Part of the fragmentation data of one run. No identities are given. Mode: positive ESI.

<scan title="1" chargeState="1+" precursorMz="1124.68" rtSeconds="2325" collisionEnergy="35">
<mass_to_charge>863.43 864.44 949.60 994.47 995.56 1037.67 1038.59 1062.76 1065.62 1066.57 1067.55 1096.58 1105.56 1106.59</mass_to_charge>
<rel_int>3 3 3 4 9 3 7 3 54 100 6 4 10 27</rel_int>
</scan>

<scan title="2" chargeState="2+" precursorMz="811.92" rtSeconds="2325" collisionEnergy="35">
<mass_to_charge>308.21 666.28 667.00 680.19 680.89 681.61 722.82 723.57 727.83 728.59 736.75 737.47 788.52 789.51 793.64 794.50 994.41 995.52 1065.40 1066.42 1067.46 1164.50 1165.50 1166.51 1221.36 1222.46 1223.46 1359.52</mass_to_charge>
<rel_int>6 24 14 75 32 8 20 13 5 7 100 65 27 4 12 5 4 5 6 11 6 12 27 16 7 15 8 3</rel_int>
</scan>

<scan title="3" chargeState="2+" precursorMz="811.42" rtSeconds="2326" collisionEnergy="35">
<mass_to_charge>308.29 666.12 666.90 671.12 680.08 680.96 722.37 723.10 727.64 728.50 736.61 737.47 788.18 788.91 793.08 793.89 994.41 995.40 1065.42 1066.45 1164.46 1165.48 1166.58 1221.50 1222.49 1223.66</mass_to_charge>
<rel_int>4 25 5 2 64 17 8 11 5 4 100 22 16 5 10 6 3 4 9 7 20 18 5 11 11 4</rel_int>
</scan>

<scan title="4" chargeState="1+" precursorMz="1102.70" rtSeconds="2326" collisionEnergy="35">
<mass_to_charge>339.18 340.12 391.36 392.15 485.31 486.28 487.24 504.25 514.29 607.26 608.40 632.36 633.41 647.28 648.36 665.23 666.28 713.38 746.41 875.42 892.38 893.34 971.47 989.41 1043.79 1044.44 1083.78 1084.63</mass_to_charge>
<rel_int>8 6 5 3 21 20 6 6 6 11 9 4 5 22 23 75 100 4 4 3 8 10 3 4 4 22 9 42</rel_int>
</scan>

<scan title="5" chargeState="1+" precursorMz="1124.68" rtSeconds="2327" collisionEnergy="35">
<mass_to_charge>863.49 864.39 949.57 994.54 995.55 1037.57 1038.60 1065.56 1066.58 1067.65 1096.61 1105.58 1106.58</mass_to_charge>
<rel_int>3 4 2 4 7 3 6 48 100 5 3 10 26</rel_int>
</scan>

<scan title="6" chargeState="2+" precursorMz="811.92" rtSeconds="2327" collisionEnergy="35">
<mass_to_charge>308.32 666.20 666.98 680.17 680.97 682.08 722.99 723.94 728.09 736.72 737.44 788.51 789.44 793.57 794.36 994.32 995.40 996.52 1065.27 1066.39 1067.42 1164.47 1165.47 1166.51 1167.43 1221.45 1222.45 1223.45</mass_to_charge>
<rel_int>5 24 15 70 37 3 27 5 9 100 65 24 4 11 9 3 5 3 6 11 6 14 23 13 3 5 15 8</rel_int>
</scan>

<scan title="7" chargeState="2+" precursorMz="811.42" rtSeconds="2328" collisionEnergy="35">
<mass_to_charge>308.14 439.17 666.06 666.87 671.53 679.75 680.45 722.34 722.97 727.90 736.56 737.39 780.27 788.11 788.97 792.70 793.41 794.18 994.40 1065.48 1066.43 1067.49 1164.44 1165.50 1166.49 1221.45 1222.48 1223.55</mass_to_charge>
<rel_int>2 2 23 3 2 35 43 7 16 8 100 16 2 16 3 2 8 3 5 8 6 2 18 14 5 9 8 2</rel_int>
</scan>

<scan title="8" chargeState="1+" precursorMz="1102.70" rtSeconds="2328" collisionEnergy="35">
<mass_to_charge>339.19 340.15 372.24 391.23 485.32 486.29 487.18 504.22 515.24 607.23 608.34 632.16 633.22 637.48 647.24 648.36 665.19 666.26 746.11 874.87 892.38 893.37 971.39 989.39 1043.40 1044.47 1083.76 1084.63</mass_to_charge>
<rel_int>8 4 6 4 24 22 3 7 5 9 8 4 4 3 24 26 80 100 4 3 6 6 5 3 3 32 8 36</rel_int>
</scan>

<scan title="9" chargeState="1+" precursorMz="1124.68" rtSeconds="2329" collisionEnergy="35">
<mass_to_charge>863.45 864.49 898.47 949.59 994.55 995.62 1037.53 1038.58 1065.56 1066.57 1067.60 1095.51 1096.67 1105.60 1106.60</mass_to_charge>
<rel_int>4 3 2 2 8 8 5 7 100 93 4 3 3 22 27</rel_int>
</scan>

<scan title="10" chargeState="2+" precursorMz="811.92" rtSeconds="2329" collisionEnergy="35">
<mass_to_charge>308.22 657.54 666.28 667.01 672.36 680.43 681.45 722.83 723.53 728.00 728.91 736.75 737.44 788.32 789.03 793.26 794.07 994.45 995.43 1065.37 1066.41 1067.35 1164.49 1165.46 1166.50 1221.47 1222.53 1223.54</mass_to_charge>
<rel_int>3 4 22 12 3 100 9 17 15 10 3 99 66 13 10 6 9 3 4 6 10 4 9 23 14 4 13 7</rel_int>
</scan>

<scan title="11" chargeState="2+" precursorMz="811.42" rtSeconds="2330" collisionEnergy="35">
<mass_to_charge>308.16 666.01 666.90 680.03 680.98 722.60 723.33 727.66 728.61 736.53 737.34 738.00 787.80 788.47 793.10 794.03 994.36 995.35 1065.45 1066.46 1136.76 1164.48 1165.47 1166.44 1221.47 1222.48 1223.48</mass_to_charge>
<rel_int>4 24 3 71 13 15 2 8 5 100 19 2 7 10 7 6 5 2 7 7 2 19 14 4 11 8 3</rel_int>
</scan>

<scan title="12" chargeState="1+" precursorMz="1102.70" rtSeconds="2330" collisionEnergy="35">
<mass_to_charge>339.25 340.27 391.32 485.32 486.26 487.25 504.38 514.21 598.47 599.34 607.19 608.29 632.43 633.44 647.29 648.30 665.24 666.27 745.22 746.45 860.27 892.43 893.35 971.43 989.23 1044.32 1083.76 1084.65</mass_to_charge>
<rel_int>8 4 3 22 24 8 8 5 4 3 8 11 6 4 22 23 92 100 4 4 3 7 4 5 4 20 10 30</rel_int>
</scan>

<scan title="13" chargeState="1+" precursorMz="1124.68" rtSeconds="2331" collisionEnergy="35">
<mass_to_charge>863.42 864.44 899.47 949.54 994.65 995.59 1037.62 1038.56 1065.57 1066.58 1067.70 1096.64 1105.60 1106.62</mass_to_charge>
<rel_int>3 4 2 3 5 8 3 6 50 100 5 3 12 26</rel_int>
</scan>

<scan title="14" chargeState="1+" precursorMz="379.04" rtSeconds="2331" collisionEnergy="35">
<mass_to_charge>309.90 310.92</mass_to_charge>
<rel_int>100 64</rel_int>
</scan>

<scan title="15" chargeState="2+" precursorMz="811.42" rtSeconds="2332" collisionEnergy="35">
<mass_to_charge>308.17 421.29 665.78 666.48 680.05 680.95 714.32 722.35 723.10 727.61 728.43 736.56 737.44 788.08 789.01 793.17 793.82 994.37 995.43 1065.40 1066.42 1164.46 1165.50 1166.46 1221.41 1222.50 1223.45</mass_to_charge>
<rel_int>3 2 13 17 77 11 2 13 13 7 3 100 20 19 4 8 2 5 3 11 6 24 16 5 14 10 4</rel_int>
</scan>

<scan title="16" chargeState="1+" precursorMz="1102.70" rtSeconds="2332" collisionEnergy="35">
<mass_to_charge>339.27 357.28 391.22 485.23 486.19 487.18 504.33 505.24 514.20 536.09 607.29 608.37 633.32 647.33 648.39 665.20 666.34 834.21 835.27 874.51 891.48 892.37 971.36 989.47 1043.39 1044.40 1083.72 1084.64</mass_to_charge>
<rel_int>5 4 5 24 24 6 4 6 4 3 12 7 4 31 25 100 70 4 4 4 4 9 5 6 7 24 12 28</rel_int>
</scan>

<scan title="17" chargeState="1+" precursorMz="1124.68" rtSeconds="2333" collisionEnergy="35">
<mass_to_charge>863.60 864.43 899.63 948.56 949.63 994.56 995.55 1037.56 1038.58 1065.57 1066.57 1067.61 1095.58 1096.62 1105.62 1106.60</mass_to_charge>
<rel_int>3 2 2 2 2 9 8 5 6 88 100 5 3 3 20 28</rel_int>
</scan>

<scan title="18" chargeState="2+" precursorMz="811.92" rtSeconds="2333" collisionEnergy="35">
<mass_to_charge>308.22 456.27 666.23 667.05 680.18 680.96 722.79 723.48 727.76 728.49 736.73 737.45 780.37 788.63 793.65 794.50 994.39 995.39 1065.41 1066.47 1067.46 1164.47 1165.49 1166.55 1221.45 1222.51 1223.51 1359.52</mass_to_charge>
<rel_int>4 3 25 9 71 34 15 13 6 7 100 56 3 25 12 5 4 6 5 12 4 12 30 13 7 15 8 3</rel_int>
</scan>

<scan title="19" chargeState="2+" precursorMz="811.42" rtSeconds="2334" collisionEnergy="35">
<mass_to_charge>308.25 538.29 555.26 665.83 666.49 680.16 681.40 722.72 723.47 727.73 728.51 736.61 737.40 780.33 788.25 788.99 793.14 793.92 994.42 995.38 1065.36 1066.35 1164.48 1165.46 1166.47 1221.47 1222.48 1223.46</mass_to_charge>
<rel_int>3 3 2 11 17 81 4 14 4 7 3 100 28 2 16 5 5 4 6 5 7 9 15 21 6 11 9 3</rel_int>
</scan>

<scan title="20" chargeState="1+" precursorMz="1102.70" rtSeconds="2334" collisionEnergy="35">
<mass_to_charge>339.07 340.26 357.28 372.12 485.24 486.28 487.27 504.22 514.25 607.32 608.42 619.21 632.30 647.30 648.28 665.25 666.31 834.39 860.37 891.45 892.50 893.40 970.46 989.44 1043.40 1044.36 1083.72 1084.47</mass_to_charge>
<rel_int>8 4 5 5 22 25 5 9 5 20 11 5 5 31 28 94 100 4 4 5 6 6 4 5 7 22 10 36</rel_int>
</scan>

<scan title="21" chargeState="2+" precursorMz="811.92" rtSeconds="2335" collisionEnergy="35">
<mass_to_charge>308.17 666.50 667.45 680.21 680.97 723.07 728.20 736.96 737.87 788.33 788.98 793.73 794.36 994.53 995.42 1065.36 1066.39 1067.36 1164.48 1165.48 1166.48 1167.55 1221.64 1222.54 1223.47</mass_to_charge>
<rel_int>4 24 3 45 32 21 8 100 14 11 13 5 3 2 3 4 8 5 7 20 10 2 5 7 6</rel_int>
</scan>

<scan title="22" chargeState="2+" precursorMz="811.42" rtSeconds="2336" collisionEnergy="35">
<mass_to_charge>308.20 666.07 666.89 671.47 679.75 680.45 681.40 722.66 723.57 727.31 728.09 736.30 736.97 737.88 788.12 789.02 793.06 793.96 994.37 995.49 1065.44 1066.49 1164.46 1165.49 1166.54 1221.46 1222.50 1223.46</mass_to_charge>
<rel_int>6 33 9 3 51 66 4 31 6 7 7 93 100 3 29 6 11 8 8 5 16 9 28 25 6 17 11 4</rel_int>
</scan>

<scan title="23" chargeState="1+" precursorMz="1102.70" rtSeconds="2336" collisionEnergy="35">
<mass_to_charge>339.14 372.36 391.17 485.13 486.26 487.20 504.09 505.32 607.23 608.35 632.60 647.28 648.25 665.24 666.25 746.05 834.44 874.59 875.31 892.03 892.96 971.34 989.42 1043.22 1044.48 1074.49 1083.91 1084.64</mass_to_charge>
<rel_int>7 4 5 18 22 6 6 9 11 11 3 27 26 85 100 4 3 4 5 13 9 5 7 5 28 4 9 33</rel_int>
</scan>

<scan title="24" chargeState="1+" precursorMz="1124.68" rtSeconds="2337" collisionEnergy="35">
<mass_to_charge>863.40 864.41 994.45 995.51 1038.51 1065.58 1066.55 1067.49 1096.61 1105.59 1106.61</mass_to_charge>
<rel_int>2 3 3 7 5 35 100 5 4 8 26</rel_int>
</scan>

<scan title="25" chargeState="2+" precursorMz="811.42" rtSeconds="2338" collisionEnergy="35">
<mass_to_charge>308.22 665.77 666.41 671.34 680.04 680.97 722.62 723.41 727.58 728.48 736.56 737.44 779.88 787.80 788.55 793.12 794.02 994.33 995.45 1065.40 1066.45 1067.40 1164.45 1165.47 1166.45 1221.51 1222.55 1223.56</mass_to_charge>
<rel_int>3 9 16 4 67 9 19 3 6 2 100 17 2 10 11 7 6 5 4 9 4 2 19 13 4 11 7 2</rel_int>
</scan>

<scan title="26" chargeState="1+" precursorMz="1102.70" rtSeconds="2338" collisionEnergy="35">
<mass_to_charge>339.19 340.18 372.35 391.11 456.14 485.22 486.24 487.36 504.06 505.22 536.34 537.32 607.33 608.36 633.32 647.27 648.31 665.24 666.35 834.51 875.35 892.39 893.32 989.39 1043.50 1044.34 1083.49 1084.61</mass_to_charge>
<rel_int>6 3 4 4 3 18 16 3 4 4 6 4 10 7 5 20 21 67 100 3 3 13 6 5 4 26 6 28</rel_int>
</scan>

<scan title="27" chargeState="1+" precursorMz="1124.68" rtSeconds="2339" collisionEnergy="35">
<mass_to_charge>863.42 864.47 949.55 994.57 995.57 1037.73 1038.57 1065.57 1066.58 1067.64 1096.53 1105.57 1106.59</mass_to_charge>
<rel_int>4 3 2 4 9 3 7 51 100 7 3 12 23</rel_int>
</scan>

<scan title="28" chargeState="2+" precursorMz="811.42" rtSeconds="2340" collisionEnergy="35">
<mass_to_charge>308.19 421.10 439.32 666.13 666.95 680.07 680.98 722.30 723.10 727.93 736.21 737.01 780.29 788.11 789.06 793.18 793.86 994.38 995.36 1065.42 1066.48 1163.91 1164.54 1165.52 1166.57 1221.53 1222.50 1223.55</mass_to_charge>
<rel_int>6 3 4 30 6 100 17 13 16 8 63 97 3 24 4 10 5 7 5 11 8 3 25 22 7 16 9 4</rel_int>
</scan>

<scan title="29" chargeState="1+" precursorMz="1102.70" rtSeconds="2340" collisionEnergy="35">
<mass_to_charge>339.14 357.26 372.12 391.25 485.31 486.25 487.30 504.24 514.17 515.23 536.34 607.34 608.31 633.26 647.22 648.23 665.28 666.29 745.54 891.60 892.45 893.39 971.03 989.26 1044.38 1074.50 1083.48 1084.56</mass_to_charge>
<rel_int>8 6 4 6 24 20 5 6 5 6 6 11 9 4 27 33 100 96 6 6 7 7 4 6 34 4 7 37</rel_int>
</scan>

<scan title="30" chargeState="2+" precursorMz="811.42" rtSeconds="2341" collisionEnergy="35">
<mass_to_charge>308.17 439.24 456.19 666.06 666.87 671.99 680.05 680.98 714.26 722.37 723.07 727.62 728.40 736.34 736.98 787.78 788.56 793.33 994.42 995.48 1065.38 1066.43 1164.51 1165.46 1166.51 1221.43 1222.48 1223.48</mass_to_charge>
<rel_int>5 4 3 39 4 3 100 20 3 13 18 8 5 80 89 15 19 11 7 4 14 10 28 23 6 16 14 4</rel_int>
</scan>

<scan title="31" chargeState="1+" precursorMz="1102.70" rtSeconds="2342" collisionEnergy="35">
<mass_to_charge>339.21 357.27 391.21 485.40 486.35 487.30 504.16 536.25 598.24 607.21 608.33 632.13 647.21 648.29 665.15 666.21 746.29 875.20 892.30 893.36 971.50 988.76 989.69 1043.52 1044.48 1074.34 1083.49 1084.54</mass_to_charge>
<rel_int>12 5 4 31 18 7 6 5 6 13 8 4 34 25 97 100 4 4 12 8 5 7 5 9 20 4 13 48</rel_int>
</scan>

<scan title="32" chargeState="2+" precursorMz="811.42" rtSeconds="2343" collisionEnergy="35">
<mass_to_charge>308.20 421.30 538.27 665.83 666.54 671.20 680.00 680.94 722.35 723.01 727.93 728.82 736.59 737.46 787.81 788.62 792.84 793.53 994.36 995.44 1065.42 1066.45 1164.48 1165.46 1166.49 1221.53 1222.47</mass_to_charge>
<rel_int>4 2 2 12 16 2 62 12 7 10 7 2 100 15 8 7 3 8 4 2 11 6 17 13 4 9 7</rel_int>
</scan>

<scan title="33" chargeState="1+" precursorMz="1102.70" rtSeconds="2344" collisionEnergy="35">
<mass_to_charge>339.32 340.24 372.10 485.36 486.35 487.25 504.39 515.41 536.24 537.29 607.25 608.28 633.17 647.22 648.34 665.25 666.32 835.48 874.19 891.43 892.40 893.42 971.61 989.47 1044.40 1074.39 1083.51 1084.61</mass_to_charge>
<rel_int>11 5 3 22 16 8 10 4 4 6 8 13 6 23 34 94 100 5 4 4 10 11 10 7 32 5 7 52</rel_int>
</scan>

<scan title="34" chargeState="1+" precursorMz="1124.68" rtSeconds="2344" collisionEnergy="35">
<mass_to_charge>864.54 949.65 994.64 995.57 1038.58 1062.67 1065.58 1066.57 1067.62 1096.60 1105.55 1106.61</mass_to_charge>
<rel_int>3 2 5 8 6 2 41 100 5 4 10 23</rel_int>
</scan>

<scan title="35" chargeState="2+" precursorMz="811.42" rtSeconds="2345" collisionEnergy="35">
<mass_to_charge>308.19 421.22 666.12 666.89 679.70 680.50 722.63 723.48 727.23 728.10 736.25 736.96 780.26 788.14 789.03 792.77 793.54 794.64 994.44 995.43 1065.40 1066.43 1164.44 1165.46 1166.61 1221.54 1222.48 1223.57</mass_to_charge>
<rel_int>5 3 32 8 50 73 30 8 4 10 71 100 4 22 5 4 12 5 8 5 13 9 30 23 7 12 12 5</rel_int>
</scan>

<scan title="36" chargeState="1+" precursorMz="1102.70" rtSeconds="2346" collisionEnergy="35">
<mass_to_charge>339.17 372.31 485.38 486.26 487.38 504.19 505.05 514.22 515.27 598.26 607.25 608.25 619.70 647.19 648.22 665.25 666.33 746.18 835.39 860.28 892.31 893.32 971.46 989.55 1043.84 1044.57 1083.32 1084.49</mass_to_charge>
<rel_int>8 4 16 22 6 10 4 4 5 4 8 9 4 25 28 74 100 6 6 4 11 7 5 4 4 18 4 39</rel_int>
</scan>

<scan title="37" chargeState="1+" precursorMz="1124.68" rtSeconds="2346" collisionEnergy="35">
<mass_to_charge>863.50 864.50 898.56 948.77 994.56 995.51 1037.63 1038.60 1062.78 1065.58 1066.57 1067.67 1095.58 1096.66 1105.62 1106.59</mass_to_charge>
<rel_int>4 3 3 2 10 9 5 6 2 91 100 5 2 3 21 27</rel_int>
</scan>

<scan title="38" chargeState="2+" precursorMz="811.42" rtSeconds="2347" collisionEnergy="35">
<mass_to_charge>308.16 439.24 666.07 666.93 671.15 679.73 680.43 681.48 722.34 723.00 727.66 728.43 736.28 736.93 737.96 788.03 788.90 793.42 994.43 995.39 1065.50 1066.44 1164.52 1165.52 1166.53 1221.47 1222.51 1223.51</mass_to_charge>
<rel_int>6 3 35 6 3 55 63 5 13 19 9 4 71 100 4 21 7 12 7 6 13 8 35 20 8 16 10 4</rel_int>
</scan>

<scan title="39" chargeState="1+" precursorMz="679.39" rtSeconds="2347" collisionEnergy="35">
<mass_to_charge>222.37 324.03 401.48 464.98 499.17 555.20 566.43 581.82 588.62 600.52 621.79 644.21 646.22 661.72 663.35 665.77</mass_to_charge>
<rel_int>13 17 9 34 14 15 20 28 100 35 13 24 13 60 6 31</rel_int>
</scan>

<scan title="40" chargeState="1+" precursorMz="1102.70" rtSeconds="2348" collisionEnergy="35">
<mass_to_charge>339.11 340.07 372.26 391.13 485.26 486.25 487.26 504.28 514.22 607.23 608.23 647.28 648.22 665.24 666.32 834.34 874.58 875.48 892.19 893.24 970.57 971.55 989.40 1043.47 1044.43 1074.48 1083.90 1084.52</mass_to_charge>
<rel_int>8 5 4 6 19 19 4 7 5 9 9 21 19 65 100 4 4 4 9 8 4 6 7 5 19 6 7 31</rel_int>
</scan>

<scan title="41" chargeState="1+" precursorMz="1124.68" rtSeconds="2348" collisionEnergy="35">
<mass_to_charge>863.40 864.56 948.63 994.50 995.55 1037.54 1038.57 1065.57 1066.57 1067.55 1095.57 1096.60 1105.60 1106.59</mass_to_charge>
<rel_int>4 2 2 8 7 5 5 100 88 4 3 3 21 24</rel_int>
</scan>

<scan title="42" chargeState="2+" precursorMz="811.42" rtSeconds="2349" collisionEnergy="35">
<mass_to_charge>308.15 439.15 666.08 667.01 671.56 680.03 680.96 722.35 723.02 727.72 728.52 736.33 736.96 787.81 788.43 793.14 793.86 994.32 995.36 1065.37 1066.43 1067.43 1164.48 1165.50 1166.39 1221.50 1222.54 1223.63</mass_to_charge>
<rel_int>4 4 39 7 4 100 15 13 18 10 5 87 90 17 16 11 4 7 3 16 8 3 33 23 6 15 14 3</rel_int>
</scan>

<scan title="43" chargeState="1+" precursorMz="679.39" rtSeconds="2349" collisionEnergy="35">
<mass_to_charge>195.30 240.33 303.15 378.94 396.86 421.25 481.12 499.08 537.72 538.51 549.45 592.58 598.15 618.91 652.36 661.40 665.75</mass_to_charge>
<rel_int>11 13 8 27 38 14 12 11 65 14 8 13 19 34 18 69 100</rel_int>
</scan>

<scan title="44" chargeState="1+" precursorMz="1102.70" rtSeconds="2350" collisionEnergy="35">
<mass_to_charge>339.04 340.20 357.30 485.39 486.23 487.21 504.31 505.31 514.41 598.39 607.32 608.30 647.17 648.35 665.23 666.23 746.36 860.43 891.59 892.43 893.46 971.01 971.61 989.49 1043.63 1044.35 1083.71 1084.57</mass_to_charge>
<rel_int>13 4 3 16 16 8 8 5 4 4 14 10 19 26 84 100 7 4 4 14 7 4 6 5 5 28 7 39</rel_int>
</scan>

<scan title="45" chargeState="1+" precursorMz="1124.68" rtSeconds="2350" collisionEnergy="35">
<mass_to_charge>863.42 864.49 949.59 994.54 995.54 1037.70 1038.63 1065.50 1066.52 1067.54 1095.59 1096.59 1105.58 1106.57</mass_to_charge>
<rel_int>2 3 2 3 8 3 5 39 100 6 2 3 9 25</rel_int>
</scan>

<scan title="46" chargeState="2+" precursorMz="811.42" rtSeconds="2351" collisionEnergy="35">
<mass_to_charge>308.24 665.72 666.48 671.17 680.05 680.85 722.33 723.06 727.66 728.62 736.59 737.53 780.33 787.89 788.59 793.26 794.10 994.39 995.49 1065.38 1066.41 1136.54 1164.47 1165.54 1166.55 1221.50 1222.51 1223.47</mass_to_charge>
<rel_int>3 10 16 3 72 9 11 13 9 4 100 13 2 10 9 7 4 5 2 8 7 2 21 16 4 10 9 3</rel_int>
</scan>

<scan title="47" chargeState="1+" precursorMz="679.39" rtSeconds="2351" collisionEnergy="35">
<mass_to_charge>215.15 362.34 397.25 467.54 513.92 537.54 538.54 539.48 566.40 580.37 581.60 595.85 608.58 619.28 629.22 652.75 657.35 663.12</mass_to_charge>
<rel_int>6 49 8 100 27 21 13 10 17 34 24 22 13 59 6 10 42 11</rel_int>
</scan>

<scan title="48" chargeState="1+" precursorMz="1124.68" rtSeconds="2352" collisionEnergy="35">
<mass_to_charge>863.40 864.47 898.44 949.53 994.54 995.57 1037.59 1038.54 1062.64 1065.57 1066.55 1067.60 1095.57 1096.67 1105.58 1106.56</mass_to_charge>
<rel_int>5 3 2 2 8 8 5 6 2 94 100 4 3 3 21 28</rel_int>
</scan>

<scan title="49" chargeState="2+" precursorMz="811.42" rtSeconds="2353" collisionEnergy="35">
<mass_to_charge>308.19 439.25 456.25 666.07 666.93 680.05 680.97 722.63 723.55 727.79 728.50 736.23 736.97 737.95 788.09 788.84 793.20 793.98 994.38 995.40 1065.38 1066.44 1164.50 1165.48 1166.48 1221.49 1222.50 1223.57</mass_to_charge>
<rel_int>4 2 3 34 7 100 19 25 5 9 3 68 92 3 22 7 10 7 7 4 10 10 26 24 8 16 14 5</rel_int>
</scan>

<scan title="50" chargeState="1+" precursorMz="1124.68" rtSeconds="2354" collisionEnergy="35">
<mass_to_charge>863.62 864.52 949.52 994.50 995.52 1037.61 1038.66 1062.61 1065.54 1066.56 1067.58 1095.54 1096.66 1105.59 1106.54</mass_to_charge>
<rel_int>3 3 2 5 9 4 6 2 51 100 6 2 3 11 25</rel_int>
</scan>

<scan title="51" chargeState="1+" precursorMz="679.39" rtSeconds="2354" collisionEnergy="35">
<mass_to_charge>291.17 334.41 362.16 379.27 396.33 424.33 526.52 566.50 603.36 604.26 608.45 619.17 650.56 652.44 656.30 660.95 661.63 665.71</mass_to_charge>
<rel_int>15 24 7 13 32 11 30 20 23 26 24 100 20 17 12 43 50 86</rel_int>
</scan>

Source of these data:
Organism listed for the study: Spinacia oleracea
Mass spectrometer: LTQ-FT (Thermo Fisher Scientific)
This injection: cultivar: Kanaji; organism: Spinacia oleracea; tissue: leaf; treatment: normal film
